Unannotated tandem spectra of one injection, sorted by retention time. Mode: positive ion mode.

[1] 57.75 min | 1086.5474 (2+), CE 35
1994.2601:100 1977.7155:69 1965.1844:39 1999.6476:35 1991.7626:32 1971.9044:25 1966.2963:19 1988.2052:17 1953.3259:16 1986.6429:15 1992.4587:12 1964.3617:12 1918.6632:12 1984.3674:11 1963.2032:10 1914.3036:9 1921.0886:8 1958.0917:7 1813.1039:7 1985.1683:6 1890.1819:6 1943.0011:6 1900.6111:5 1955.3595:4 1968.6464:3 1946.8035:3 1374.8174:3 1887.0555:3

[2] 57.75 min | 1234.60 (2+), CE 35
1986.8590:100 1993.9349:70 1969.4781:42 1975.3055:25 1961.1305:24 1971.0167:22 1978.4724:15 1910.4808:12 1939.7805:11 1855.9705:11 1925.5808:10 1811.9520:10 1866.9026:9 1996.0476:9 1984.4469:9 1992.8845:8 1997.7301:8 1948.9030:8 1918.7727:7 1992.0519:7 1964.0848:6 1959.1633:6 798.5486:6 1998.9358:5 1851.6415:5 1932.1815:5 1859.6146:4 1979.2614:4

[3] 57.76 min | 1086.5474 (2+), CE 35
1988.5359:100 1945.2489:37 1921.1604:33 1987.4716:30 1962.6219:29 1917.1609:26 1984.7244:23 1986.2791:20 1973.3268:20 1972.6940:20 1999.8868:20 1931.9324:14 1998.8248:13 1991.8231:13 1996.7659:12 1934.0404:12 1860.0564:9 1894.4933:9 1990.3705:8 1967.8485:8 1919.0883:8 1975.4149:6 1968.7961:6 1295.4927:5 1816.7284:4 1977.6786:4 1937.9998:4 1125.1479:4

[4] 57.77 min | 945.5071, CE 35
873.1581:100 650.7211:79

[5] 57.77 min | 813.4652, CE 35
615.1927:100 457.1835:62 439.2935:47 597.4889:28 421.3886:28 579.5359:19 632.5557:16 633.1721:13 730.3870:9 651.0439:8 367.3036:6 654.0589:5 549.6480:5 437.4254:5 581.5061:4 291.2149:4 456.2546:3 635.6458:3 455.3668:3 475.1353:3 409.4758:2 591.2218:2 335.2954:2 265.2316:2 704.4351:1 399.0506:1

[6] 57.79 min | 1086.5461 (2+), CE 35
1955.2418:100 1940.8180:53 1958.9825:49 1995.8450:33 1965.4032:21 1989.0808:21 1937.1140:20 1837.2336:20 1985.6329:18 1964.6169:17 1997.9816:17 1978.0979:16 1994.1554:13 1982.2074:12 1986.4500:10 1971.6290:10 1949.5911:8 1977.3562:6 1900.4568:6 1877.6926:6 1938.7411:5 1959.8256:4 1910.4503:4 1834.9896:4 1850.9008:4 1984.5768:4 1956.9423:3 1967.8495:3

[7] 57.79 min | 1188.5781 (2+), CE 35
1995.0948:100 1990.3568:45 1991.3473:38 1997.7108:26 1987.3705:25 1983.3202:20 1892.5211:13 1909.0267:12 1996.9569:12 1940.3103:9 1879.8611:8 1995.8881:8 1967.1262:8 1956.7830:6 1989.3616:6 1931.0162:6 1999.9452:6 1958.9288:4 1900.4401:4 1907.9301:4 1974.3021:4 1991.9921:3 1933.1062:3 1942.8612:3 1957.6549:2 1897.3031:2 1923.5275:2 1829.8976:2

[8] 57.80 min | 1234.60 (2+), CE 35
1923.7211:100 1963.2196:93 1942.7340:39 1981.5079:20 1999.8417:18 1947.9872:17 1919.5616:13 1939.0770:12 1970.1066:12 1995.8026:12 1898.2167:11 1992.9391:11 1967.1930:10 1994.8534:10 1879.4596:9 1978.4817:9 1816.9305:8 1931.4324:7 1980.7297:6 1965.9105:6 1998.4098:5 1865.8440:5 1990.5541:5 1999.2286:5 1884.2214:5 1996.4471:4 1846.7157:4 1953.0775:4

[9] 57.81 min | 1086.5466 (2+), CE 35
1984.1947:100 1981.2860:39 1944.3273:22 1911.0331:17 1932.7877:15 1927.6781:13 906.1255:10 1938.1887:8 1956.1459:7 1921.9637:7 1741.7657:6 1731.3297:6 1957.5524:6 1954.3654:5 1869.9994:5 1982.1487:5 1990.2211:4 1989.1580:4 1997.1564:3 938.1182:3 1874.5143:3 1857.3909:3 1974.1067:3 1886.4454:3 1993.2423:3 1858.1530:3 1863.3422:2 1335.5123:2

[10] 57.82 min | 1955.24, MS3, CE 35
1912.2126:100 1882.6667:70 1851.1492:57 1951.3132:49 1857.3040:33 1874.0715:19 1839.2363:18 1841.3760:14 1900.6096:14 1929.7107:13 1763.0840:12 1942.3899:12 1628.6174:11 1832.1738:10 1952.2471:10 1925.8420:9 1896.1467:9 665.2819:7 1944.1970:7 1554.5955:6 1893.8582:6 1875.1777:6 1872.3521:5 1742.4956:5 1910.5884:5 1950.2163:4 915.6725:3 1933.4656:3

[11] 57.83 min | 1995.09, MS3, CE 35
1966.1770:100 1958.6709:44 1925.1394:6 1983.5527:5 1942.4519:5 1905.1213:4 1944.0530:4 1960.5076:3 1964.0408:3 1990.7078:3 1992.1877:2 1985.2078:2 1962.6326:2 1911.9739:2 1790.4792:2 1911.2058:1 1831.8450:1 1957.8433:1

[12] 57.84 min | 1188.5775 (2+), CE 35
1948.4564:100 1946.3341:88 1943.5853:81 1933.2947:74 1981.8699:47 1891.1796:24 1984.2130:23 1992.4626:18 1987.9641:15 1863.8601:12 1994.6111:10 822.8217:9 1976.2880:7 1987.0471:6 1951.5604:6 1897.9435:6 1940.8370:6 1962.5389:6 1858.8610:5 1712.1360:5 1930.7296:5 1869.9993:5 1842.1866:4 1862.3153:3 1886.6624:3 1970.9475:3 1999.8280:2 1868.6991:2

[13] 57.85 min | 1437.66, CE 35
1421.9484:100 806.2275:10

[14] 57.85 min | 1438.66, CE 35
734.7914:100 1191.4733:48 931.8479:40 1159.1846:37

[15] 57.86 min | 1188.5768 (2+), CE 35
1965.0668:100 1956.4222:55 1950.9539:14 1952.5110:12 1925.8474:12 1969.0367:8 1995.6190:6 1962.8230:5 1987.7483:5 1922.9587:5 1944.1116:5 1881.0012:4 1980.9474:3 1947.3553:3 1970.7488:2 1983.2137:2 1930.4174:2 1920.9418:2 1862.2742:1 1967.6615:1 1991.4664:1 1948.3541:1 1976.9108:1 1996.9221:1

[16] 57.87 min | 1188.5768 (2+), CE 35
1950.3915:100 1990.2257:56 1956.5050:29 1976.7595:26 1917.7555:12 1964.4661:9 1986.8231:8 1933.0909:6 1994.7877:5 1963.2108:4 1837.2343:4 1997.7170:3 1906.3313:3 1998.7877:2 1784.8605:2 1978.4939:2 1966.1901:2 1958.0695:2 1972.1893:2 1902.7722:2 1898.7312:2 1879.2029:2 1991.9445:2 1965.3606:2 1868.8705:2 977.8364:1 1923.5193:1 866.9608:1

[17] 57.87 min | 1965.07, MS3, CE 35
1955.6890:100 1962.3171:54 1948.4954:42 1803.6162:16 1937.7258:12 1880.4497:12 1916.2231:11 1950.1116:10 1856.3408:8 1824.3425:8 1917.4304:7 1945.7537:7 1958.5569:6 1960.2585:6 1844.2275:5 1848.3760:4 1073.7928:4 1904.6011:4 1956.8115:3 1946.5029:3 1924.6362:3 1934.4888:2 1871.8142:2 1943.2234:2 1813.7097:2 1901.3179:1 1911.2952:1 1623.5103:1

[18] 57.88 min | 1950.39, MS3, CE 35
1930.5286:100 1918.3037:87 1904.4338:57 1898.9094:41 1883.2788:39 1828.6082:25 1884.2610:14 1827.1001:13 1915.2544:11 1886.2915:10 1862.4758:10 722.9225:10 1836.3152:10 1861.3237:9 916.6044:9 1851.5674:8 1945.2522:7 538.3088:7 1815.4751:7 1755.5149:7 1941.7737:5 1797.2197:5 683.5411:5 1902.2847:4 1747.6055:4 1884.9272:4 1910.0576:4 1667.8777:3

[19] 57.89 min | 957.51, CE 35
915.6905:100 803.6356:47 570.6717:38 762.0434:26

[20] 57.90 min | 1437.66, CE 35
1249.6472:100 599.8215:21

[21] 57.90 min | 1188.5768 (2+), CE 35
1961.2703:100 1964.5466:22 1978.5725:19 1913.7327:18 1942.8362:13 1986.9816:8 1941.7991:7 1971.3905:6 1927.3754:5 1946.0012:4 1998.8265:4 1935.9114:3 1990.8751:3 1968.7997:3 1897.4026:3 1938.0458:3 1835.5394:3 1930.7683:3 1919.4220:2 1886.8175:2 1975.8103:2 1756.0149:2 1996.6262:1 1924.7394:1 1965.5603:1 1987.5951:1 1984.4532:1 1790.7781:1

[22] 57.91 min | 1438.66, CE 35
590.6559:100 1420.2910:65

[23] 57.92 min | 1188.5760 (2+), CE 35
1996.9877:100 1982.2079:25 1957.8365:18 1951.7917:15 1939.9535:12 1860.6256:10 1899.4320:7 1977.9315:7 1792.2019:6 1992.7911:4 1929.8093:3 1930.6198:3 1991.2162:3 1973.5398:3 1887.8932:2 1858.3260:2 1996.3783:2 1865.7166:2 1968.1057:2 1976.0646:1 1964.8185:1 1949.9252:1

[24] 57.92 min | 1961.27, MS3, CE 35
1908.5239:100 1916.5029:23 1899.8079:21 1930.4519:20 1948.6292:20 1957.2539:19 1928.9221:18 1933.1365:15 1946.3066:14 1855.7639:13 1901.9211:11 1940.5999:10 1897.0151:9 1950.7900:9 1954.7705:8 1746.8289:8 1886.8269:8 1789.1226:6 1765.2766:5 1845.4302:4 1947.1458:4 1935.0771:4 1828.3560:4 850.0907:3 1921.3176:3 1884.8306:2 1911.4639:2 1903.1252:2

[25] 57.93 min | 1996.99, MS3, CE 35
1991.9260:100 1921.2021:86 1958.3152:57 1954.3276:46 1938.9207:26 1987.6118:14 1944.5618:10 1957.4939:10 1924.6504:10 1891.7803:9 1960.3643:6 1916.9250:4 1969.4666:4 1964.3220:4 1971.1218:3 1909.8167:3 1989.4670:3 1738.9758:3 1973.6121:2 1829.2417:2 1965.2441:2 1941.5571:2 1947.0974:2 1867.4280:2 1848.2644:2 1948.0017:1 1959.0518:1 1856.2834:1

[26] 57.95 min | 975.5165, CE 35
813.2508:100 615.4053:89 456.9648:46 421.3820:34 632.6616:34 381.1913:31 614.4949:20 475.2997:14 324.9451:14 403.3848:11 799.4237:9 439.4614:9 620.2852:9 455.6696:8 436.7435:7 843.3235:7 938.7508:6 650.0364:6 811.1528:5 930.7866:4 405.3192:4 290.0326:3

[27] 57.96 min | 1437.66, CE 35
1104.2739:100 439.9215:90 980.4392:49 898.5728:25

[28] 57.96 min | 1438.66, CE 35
440.9090:100 1428.9537:72 1262.0073:15

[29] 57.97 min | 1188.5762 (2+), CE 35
1961.4382:100 1997.6760:98 1877.4894:65 1994.8087:49 1940.7654:35 1992.8873:30 1984.5627:25 1889.1385:21 1965.8048:19 1840.3278:16 1979.8319:12 1951.2400:12 1980.4630:11 1991.9159:11 1930.9153:9 1931.8134:9 1998.8871:8 1965.0222:8 1955.5297:7 1964.2802:7 1893.8875:5 1968.5802:5 1999.8059:4 1935.7687:4 1967.9540:4 1969.5353:4 1962.1824:4 1916.3365:3

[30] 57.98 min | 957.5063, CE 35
544.3635:100 613.7825:52 455.5833:29

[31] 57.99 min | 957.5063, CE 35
596.2689:100 899.7542:87 839.9165:58 842.3107:46 923.3945:45 913.6895:41

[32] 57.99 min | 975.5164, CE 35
905.1421:100 632.8052:64 615.3630:61 457.2695:28 813.2446:25 854.1496:17 950.7025:11 930.9539:11 915.5411:10 421.7046:6 439.0896:4

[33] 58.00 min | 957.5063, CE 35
629.5150:100 595.0298:100 345.7150:58 631.3890:53 915.0057:39 419.3923:26

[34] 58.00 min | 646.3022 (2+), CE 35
627.8946:100 710.7062:92 614.1845:83 600.4516:43 631.2772:37 469.8021:36 628.5534:34 551.4774:31 507.9117:28 829.2337:28 464.4089:23 789.8174:23 776.1486:23 615.0562:22 301.1584:19 462.5211:18 344.8061:18 531.0359:18 504.1935:11 360.2349:10 1001.5173:9 513.9366:8 947.4285:6

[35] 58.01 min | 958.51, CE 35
671.5937:100 508.1465:74 812.4478:34 532.3102:32 431.1653:22 433.2593:21 795.1805:14

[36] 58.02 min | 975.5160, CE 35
457.1241:100 615.1786:79 813.1996:77 439.2993:26 633.3469:17 474.0130:17 427.0008:15 475.0867:15 650.9715:15 337.9924:12 399.2774:11 871.4831:7 786.3074:7 727.6512:6

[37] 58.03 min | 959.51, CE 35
935.6479:100 811.4397:93 899.6918:69 940.6507:48 633.0883:38 813.1774:37 938.7310:32 436.8845:31 438.5381:30 439.3115:26 922.7601:23 621.3967:23 615.6163:20 885.3962:15 846.7925:13

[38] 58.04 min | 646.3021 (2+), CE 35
549.3426:100 516.1088:53 828.9254:24 928.2864:20

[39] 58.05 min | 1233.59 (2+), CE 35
1992.7794:100 1946.0668:30 1948.4285:22 1901.5651:22 1832.6793:15 1999.5978:12 1955.5349:10 1968.3772:9 1988.6332:8 1934.9471:7 1845.7579:7 1926.2156:4 1930.5970:4 1994.6945:4 1942.8723:4 1998.1042:4 1990.2273:3 1957.1906:3 1972.4716:3 1996.8783:3 1960.1632:3 1980.7015:2 1860.6770:2 1965.6708:2 1888.0363:2 1888.8927:2 1973.8771:2 1991.2694:2

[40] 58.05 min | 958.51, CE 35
422.4904:100 649.0034:80 595.0449:76 566.1432:66 631.6424:53 455.5340:38 532.6708:31 614.2840:29

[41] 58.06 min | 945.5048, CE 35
439.3364:100 615.3183:74 597.4163:59 457.1908:54 920.7130:54 421.2928:31 835.9586:25 921.5034:19 936.1498:17 588.8232:16 427.4739:10 711.3115:10 409.3743:9 660.2325:8 423.4151:8 411.4544:6 701.3318:5 517.1923:4 361.2425:4 551.9232:3 571.6098:3 863.9514:3

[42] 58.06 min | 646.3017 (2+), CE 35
728.2617:100 671.2926:100 609.6689:91 569.2849:67 614.3874:66 553.7828:55 613.5068:54 596.4482:52 363.0499:50 513.0882:38 488.5864:35 515.2228:33 741.9896:28 511.5771:26 259.4193:26 363.9839:25 628.5449:25 304.0264:24 627.1499:23 459.5322:22 849.4636:18 929.6386:17 584.2876:17 961.1666:16 829.4084:12 610.4688:9 900.2663:9 612.1365:8

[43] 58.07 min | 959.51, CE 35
899.6743:100 900.6528:59 764.6348:36 646.0909:26 938.6066:20 421.3430:11 571.4579:8 485.1876:8

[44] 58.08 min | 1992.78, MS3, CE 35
1969.8276:100 1975.8225:53 1977.9146:41 1972.1672:13 1956.4761:12 1964.8503:5 1979.7957:5 1920.0349:4 1834.4524:4 1989.3684:3 1918.4050:3 1931.8762:3 1914.7156:3 1952.7251:3 1858.0930:3 1966.0930:2 1988.0679:2 1840.9741:2 1950.3679:2 1908.6687:1 1990.8835:1 1817.6008:1 1925.2903:1 1981.8547:1 969.9423:1 1843.5354:1

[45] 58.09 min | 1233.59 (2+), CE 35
1875.8591:100 1953.9491:69 1979.9158:68 1974.2565:58 1982.9269:28 1927.7814:22 1938.7581:18 1930.6290:13 1890.2140:12 1976.9709:10 1892.5950:10 1991.8792:9 1987.8806:8 1999.2511:7 1944.5187:5 1958.2781:4 1931.4689:4 1941.1896:4 1994.8761:4 1951.3466:3 1789.9802:3 1988.5507:2 1879.4613:2 1907.4817:2 1997.5995:2 1923.1698:2 753.2253:2 1862.1608:2

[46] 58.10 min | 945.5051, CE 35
615.2252:100 439.2289:96 457.3097:86 421.3251:59 597.3720:57 571.6116:23 553.2260:21 588.9790:20 729.3484:14 365.2830:10 747.3014:10 570.9021:9 579.2636:9 693.4267:8 423.4226:7 409.2703:6 633.3750:5 403.2200:5 531.1978:5 535.2380:4 413.0420:4 437.0757:4 764.9026:3 552.4102:3 319.1478:3 525.2992:3 361.3835:3 315.0567:3

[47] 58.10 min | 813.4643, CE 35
615.3064:100 457.3666:80 439.3112:69 597.4013:38 421.4464:29 633.0648:24 579.3920:10 381.4292:8 651.0566:6 409.2660:3 365.2579:3 403.3033:3 474.9036:3 263.0817:3 339.2153:3 632.4541:2 351.1219:2 795.0110:2 399.4896:2 379.0099:2 561.3895:2 567.6014:2 302.8509:1 269.3044:1 413.4245:1 411.4041:1 537.5703:1 393.3069:1

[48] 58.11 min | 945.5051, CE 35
598.3115:100 616.4039:96 572.4296:77 766.1302:77 422.3015:71 421.3604:71 458.2361:67 439.5391:65 457.4279:32 562.4213:28 719.3442:26 597.4354:24 361.2740:22 579.8251:22 580.4744:20 399.3571:20 571.6311:19 928.8436:18 437.4241:17 596.7878:16 588.8485:15 663.4701:15 864.6758:14 871.2104:13 590.0443:13 411.4741:13 712.5801:13 404.6825:12

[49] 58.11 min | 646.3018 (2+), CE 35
629.3583:100 615.2563:21 829.1716:19 961.3079:17 596.9769:16 628.5200:15 614.6474:13 506.4172:11 524.1906:10 656.3185:7 570.4410:7 571.3250:5 507.0378:5 229.0579:4 610.7836:4 470.9026:4 474.3451:3 285.1184:3 539.2904:2 603.7147:2 253.0369:2 477.3300:2 508.5801:2 200.9716:2 385.4375:2 935.3272:2 948.5249:2 801.9886:1

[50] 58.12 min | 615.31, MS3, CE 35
351.3599:100 597.5314:63 375.1227:50 579.4462:50 203.3178:44 297.5993:39 251.1401:36 357.3881:25 222.9202:19 186.2015:19 409.3618:12

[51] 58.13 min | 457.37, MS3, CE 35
439.3008:100 411.2097:18 279.0260:17 244.8806:15 218.7617:14 303.2375:11 440.0526:8 299.6716:7 381.2252:7 421.5378:7 217.0845:5 339.1788:4 174.8539:4 265.2365:4 273.2909:3 243.0951:2

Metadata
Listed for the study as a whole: food metagenome, blank sample
Instrument: LTQ-FT (Thermo Fisher Scientific)
Sample: organism: food metagenome; food: Tofu
Data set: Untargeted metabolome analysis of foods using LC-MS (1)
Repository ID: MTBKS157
